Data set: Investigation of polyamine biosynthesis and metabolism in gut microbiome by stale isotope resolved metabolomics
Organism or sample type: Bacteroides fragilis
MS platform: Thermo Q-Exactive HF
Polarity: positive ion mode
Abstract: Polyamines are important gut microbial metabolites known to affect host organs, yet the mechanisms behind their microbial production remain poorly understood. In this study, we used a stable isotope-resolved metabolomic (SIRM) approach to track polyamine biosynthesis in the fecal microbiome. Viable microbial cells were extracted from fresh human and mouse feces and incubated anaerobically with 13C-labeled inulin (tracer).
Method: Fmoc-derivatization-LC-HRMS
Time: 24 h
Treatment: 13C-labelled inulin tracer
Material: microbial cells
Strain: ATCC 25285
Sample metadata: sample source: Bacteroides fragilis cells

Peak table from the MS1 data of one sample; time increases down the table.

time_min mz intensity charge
16.84 190.9794 6.4e6 -
16.84 279.9108 4.7e6 -
16.84 130.4920 4.5e6 -
16.84 114.0175 4.2e6 -
16.84 192.9765 3.7e6 -
16.84 151.0053 2.0e6 -
16.84 138.9976 1.5e6 -
16.84 320.9374 1.3e6 -
16.84 156.9908 1.0e6 -
16.84 272.9976 9.0e5 -
16.84 322.9342 8.2e5 -
16.85 92.0375 1.1e6 -
16.85 104.0085 9.5e5 -
16.86 113.9640 4.1e6 -
16.86 151.9498 2.8e6 1
16.86 99.0141 8.3e5 -
16.87 171.9849 5.2e6 1
16.87 110.0204 4.4e6 -
16.87 115.0159 2.7e6 -
16.87 194.9749 2.3e6 -
16.87 175.9806 2.1e6 -
16.87 93.5044 1.4e6 -
16.87 137.9975 1.0e6 -
16.87 156.0422 9.5e5 -
16.88 139.4973 8.2e6 -
16.88 103.5080 7.2e6 -
16.88 146.9804 7.1e6 1
16.88 127.9893 5.2e6 -
16.88 104.5074 5.0e6 -
16.88 121.9582 2.4e6 -
16.88 203.9762 2.0e6 -
16.88 249.9816 1.7e6 -
16.88 162.9845 1.0e6 -
16.88 309.9482 1.0e6 -
16.88 129.9924 9.0e5 -
16.89 118.4845 1.4e6 -
16.89 105.9634 8.8e5 -
16.90 223.9290 1.6e6 -
16.91 149.9529 4.5e6 -
16.91 109.9790 4.4e6 -
16.91 255.9375 2.7e6 -
16.91 154.9075 2.1e6 -
16.91 215.9936 2.0e6 -
16.91 257.9345 1.9e6 1
16.91 153.9486 1.9e6 -
16.91 233.9667 1.8e6 -
16.91 167.9635 1.1e6 -
16.91 117.9839 1.1e6 -
16.91 121.9664 9.0e5 -
16.92 89.4659 4.1e6 -
16.92 208.9551 4.0e6 -
16.92 103.9560 1.5e6 -
16.92 132.9553 1.4e6 -
16.92 123.9550 1.3e6 -
16.92 88.9662 9.0e5 -
16.92 181.9030 9.0e5 -
16.93 190.9445 3.3e6 -
16.93 130.9584 2.3e6 -
16.93 224.1282 1.1e6 -
16.93 134.9541 8.5e5 -
16.94 182.9025 4.8e6 -
16.95 125.9538 9.0e5 -
16.95 105.9543 7.8e5 -
16.96 127.9894 5.7e6 -
16.96 179.0608 2.3e6 -
16.96 138.9977 1.2e6 -
16.96 107.4763 1.1e6 -
16.96 117.4845 9.3e5 -
16.96 109.4793 9.3e5 -
16.97 113.9640 5.9e6 -
16.97 97.9918 5.3e6 -
16.97 163.0458 1.1e6 -
16.97 148.5025 1.5e6 -
16.97 138.4969 1.2e6 -
16.97 221.0170 1.2e6 -
16.98 98.4711 2.0e6 -
16.98 104.0089 1.2e6 -
16.99 263.9876 8.7e5 -
17.00 94.0456 4.6e6 -
17.00 201.0816 1.1e6 -
17.00 136.9946 9.7e5 -
17.01 143.0327 1.0e6 -
17.02 157.9952 8.5e5 -
17.03 179.9904 2.6e6 -
17.03 235.9927 1.5e6 -
17.04 196.9979 2.0e6 -
17.04 158.0103 8.0e5 -
17.05 94.0456 4.9e6 -
17.06 82.5377 5.6e6 -
17.06 116.9767 1.7e6 -
17.07 106.9924 5.1e6 -
17.07 138.0343 2.2e6 -
17.07 155.8999 1.1e6 -
17.07 127.4897 9.6e5 -
17.08 198.0010 6.3e6 -
17.08 122.0195 2.5e6 -
17.08 150.0143 1.0e6 -
17.09 171.0346 7.3e6 1
17.09 162.0536 1.0e6 -
17.09 127.0449 9.5e5 -
17.09 300.9508 8.2e5 -
17.09 208.5059 7.7e5 -
17.10 171.9930 2.2e6 -
17.10 189.0816 8.1e5 -
17.11 110.0204 6.4e6 -
17.11 151.0052 1.6e6 -
17.11 144.0368 1.6e6 -
17.11 250.9560 1.5e6 -
17.11 162.9960 1.0e6 -
17.13 130.9666 1.9e6 -
17.13 158.0102 8.8e5 -
17.13 103.0168 1.0e6 -
17.14 172.0015 2.5e6 -
17.15 328.9457 1.1e6 -
17.19 106.9923 4.8e6 -
17.19 122.0195 2.1e6 -
17.19 132.0038 1.4e6 -
17.20 97.5148 1.4e6 -
17.21 102.0342 5.4e6 -
17.22 99.0142 1.4e6 -
17.22 143.0461 9.6e5 -
17.23 101.0795 2.3e6 -
17.24 82.5377 4.1e6 -
17.25 88.0237 1.3e6 -
17.26 103.5080 2.2e6 -
17.27 110.0204 6.7e6 -
17.27 154.9903 6.0e6 1
17.27 173.9105 1.0e6 -
17.28 242.9317 1.1e6 -
17.31 82.5377 3.8e6 -
17.36 106.9923 5.0e6 -
17.36 247.9434 2.8e6 -
17.36 148.9771 8.3e5 -
17.36 158.0104 7.6e5 -
17.37 131.9744 1.4e6 -
17.38 99.0142 1.3e6 -
17.39 110.0205 6.2e6 -
17.39 102.0342 4.1e6 -
17.39 111.0395 3.4e6 -
17.39 182.9853 2.9e6 -
17.39 141.9587 2.8e6 -
17.39 158.9614 2.3e6 -
17.39 89.5073 1.3e6 -
17.39 111.9687 8.7e5 -
17.39 128.9510 8.6e5 -
17.39 118.9842 3.2e6 -
17.39 118.0865 1.9e6 -
17.43 125.9864 6.8e6 -
17.44 84.9603 4.2e6 -
17.44 97.0081 1.7e6 -
17.45 88.0237 1.0e6 -
17.46 106.9924 4.0e6 -
17.49 148.0186 8.1e6 -
17.49 110.0205 4.4e6 -
17.49 82.5377 3.0e6 -
17.52 78.9977 2.7e6 -
17.54 89.4659 1.3e6 -
17.55 125.0027 1.3e6 -
17.56 125.9866 5.8e6 -
17.56 110.0206 3.4e6 -
17.56 82.5377 2.8e6 -
17.58 139.4972 1.3e6 -
17.59 148.0186 7.5e6 -
17.60 207.9854 2.1e6 -
17.60 139.9823 1.4e6 -
17.60 162.9986 9.3e5 -
17.61 84.9603 4.1e6 -
17.63 130.1592 1.7e6 -
17.64 159.9693 1.2e6 -
17.65 82.5377 2.6e6 -
17.65 138.0343 1.0e6 -
17.66 97.0081 2.3e6 -
17.66 121.0651 1.2e6 -
17.66 97.5148 8.3e5 -
17.67 130.9666 1.5e6 -
17.71 84.9603 3.7e6 -
17.71 106.9923 2.3e6 -
17.73 99.5316 5.9e6 -
17.73 118.0866 1.8e6 -
17.74 94.0456 8.9e5 -
17.75 131.0115 7.7e5 -
17.76 78.9977 2.7e6 -
17.77 141.9587 2.4e6 -
17.81 78.9977 2.9e6 -
17.82 125.9865 4.6e6 -
17.82 130.9666 1.2e6 -
17.82 162.9985 1.0e6 -
17.84 84.9604 3.1e6 -
17.87 88.0237 1.0e6 -
17.89 98.5125 7.8e6 -
17.89 82.5377 2.2e6 -
17.90 99.5316 5.0e6 -
17.93 122.0195 9.4e5 -
17.94 99.5316 3.2e6 -
17.95 97.0081 2.8e6 -
17.95 130.9666 1.2e6 -
17.97 78.9978 3.0e6 -
18.00 125.9865 4.5e6 -
18.01 90.5264 5.7e6 -
18.01 82.5377 2.2e6 -
18.01 102.0343 7.8e5 -
18.04 84.9603 3.7e6 -
18.04 78.9977 2.9e6 -
18.07 98.5125 6.8e6 -
18.07 148.0186 6.3e6 -
18.07 97.0081 2.9e6 -
18.07 101.0795 1.7e6 -
18.07 118.9842 1.1e6 -
18.08 125.9865 4.5e6 -
18.09 90.5264 4.4e6 -
18.09 99.5316 4.3e6 -
18.09 101.0799 1.7e6 1
18.09 110.0204 1.1e6 -
18.11 84.9603 3.5e6 -
18.15 84.9603 3.4e6 -
18.16 116.0345 9.8e5 -
18.17 82.5377 1.9e6 -
18.20 148.0186 6.3e6 -
18.20 98.5125 6.0e6 -
18.20 90.5264 4.8e6 -
18.20 99.5316 4.2e6 -
18.24 90.5264 4.1e6 -
18.26 89.4659 7.6e5 -
18.28 113.9640 5.0e6 -
18.29 99.5316 3.6e6 -
18.29 130.1592 1.5e6 -
18.34 78.9978 2.4e6 -
18.36 78.9977 2.7e6 -
18.37 99.5317 4.2e6 -
18.40 130.1592 1.5e6 -
18.43 98.5125 5.3e6 -
18.45 84.9604 3.6e6 -
18.45 78.9977 3.0e6 -
18.48 101.0796 1.5e6 -
18.49 99.5316 4.0e6 -
18.52 101.0795 1.5e6 -
18.53 90.5264 5.0e6 -
18.53 99.5316 4.1e6 -
18.53 125.9865 3.9e6 -
18.53 88.0237 1.0e6 -
18.54 78.9977 2.5e6 -
18.56 99.5316 5.9e6 -
18.56 139.9823 1.3e6 -
18.57 97.0081 3.1e6 -
18.57 78.9977 2.7e6 -
18.60 82.5377 2.3e6 -
18.63 148.0186 6.3e6 -
18.63 82.5377 2.2e6 -
18.64 113.9640 4.3e6 -
18.66 113.9640 3.6e6 -
18.66 116.0345 1.0e6 -
18.70 101.0795 1.6e6 -
18.72 84.9603 3.5e6 -
18.74 113.9640 3.9e6 -
18.78 90.5264 4.3e6 -
18.78 99.5316 3.6e6 -
18.78 97.0081 2.9e6 -
18.78 130.9666 1.0e6 -
18.83 106.9923 2.3e6 -
18.85 78.9977 2.7e6 -
18.85 101.0795 1.6e6 -
18.88 148.0186 5.6e6 -
18.88 125.9865 4.1e6 -
18.88 78.9977 2.6e6 -
18.88 101.0795 1.8e6 -
18.90 113.9641 3.2e6 -
18.91 106.9923 2.8e6 -
18.93 125.9864 3.5e6 -
18.95 99.5316 4.2e6 -
18.95 82.5377 2.3e6 -
18.97 78.9977 2.7e6 -
18.99 84.9603 3.6e6 -
19.01 113.9640 3.4e6 -
19.01 98.5125 3.3e6 -
19.02 97.0081 3.0e6 -
19.04 90.5264 4.2e6 -
19.04 98.5125 3.4e6 -
19.04 130.1592 1.9e6 -
19.05 106.9925 1.9e6 -
19.08 99.5316 3.8e6 -
19.08 125.9864 3.8e6 -
19.10 113.9640 3.4e6 -
19.10 88.0237 8.9e5 -
19.11 98.5125 3.5e6 -
19.13 78.9977 2.7e6 -
19.14 97.0081 2.8e6 -
19.17 90.5264 4.6e6 -
19.20 113.9640 2.9e6 1
19.23 84.9603 3.4e6 -
19.28 84.9603 3.2e6 -
19.30 99.5316 4.0e6 -
19.31 97.0081 2.9e6 -
19.32 90.5264 4.2e6 -
19.32 98.5125 3.4e6 -
19.32 78.9977 2.6e6 -
19.34 125.9865 4.3e6 -
19.34 99.5316 4.1e6 -
19.34 97.0081 2.7e6 -
19.34 82.5377 2.2e6 -
19.37 106.9924 2.4e6 -
19.39 97.0081 2.4e6 -
19.40 148.0186 4.8e6 -
19.40 84.9603 3.4e6 -
19.40 118.9842 8.5e5 -
19.45 148.0186 5.0e6 -
19.47 78.9977 2.6e6 -
19.50 125.9864 4.1e6 -
19.50 78.9977 2.5e6 -
19.55 78.9977 2.4e6 -
19.56 148.0185 5.2e6 -
19.56 82.5377 2.0e6 -
19.58 130.1592 1.8e6 -
19.59 90.5264 5.7e6 -
19.59 88.0237 9.7e5 -
19.61 84.9603 3.3e6 -
19.61 113.9640 2.8e6 -
19.61 97.0081 2.7e6 -
19.67 97.0082 2.0e6 -
19.71 84.9603 3.3e6 -
19.73 148.0186 5.2e6 -
19.73 90.5264 4.6e6 -
19.73 125.9865 4.1e6 -
19.73 118.0866 2.1e6 -
19.73 79.0185 1.1e6 -
19.79 97.0081 2.7e6 -
19.82 98.5125 3.0e6 -
19.82 82.5377 2.0e6 -
19.83 125.9865 3.9e6 -
19.83 78.9977 2.4e6 -
19.83 88.0237 8.9e5 -
19.88 97.0081 2.7e6 -
19.88 113.9640 2.4e6 -
19.91 99.5316 2.8e6 -
19.91 88.0237 8.0e5 -
19.92 84.9603 3.2e6 -
19.93 98.5125 2.5e6 -
19.94 113.9641 2.4e6 1
19.95 78.9977 2.6e6 -
19.95 82.5377 1.9e6 -
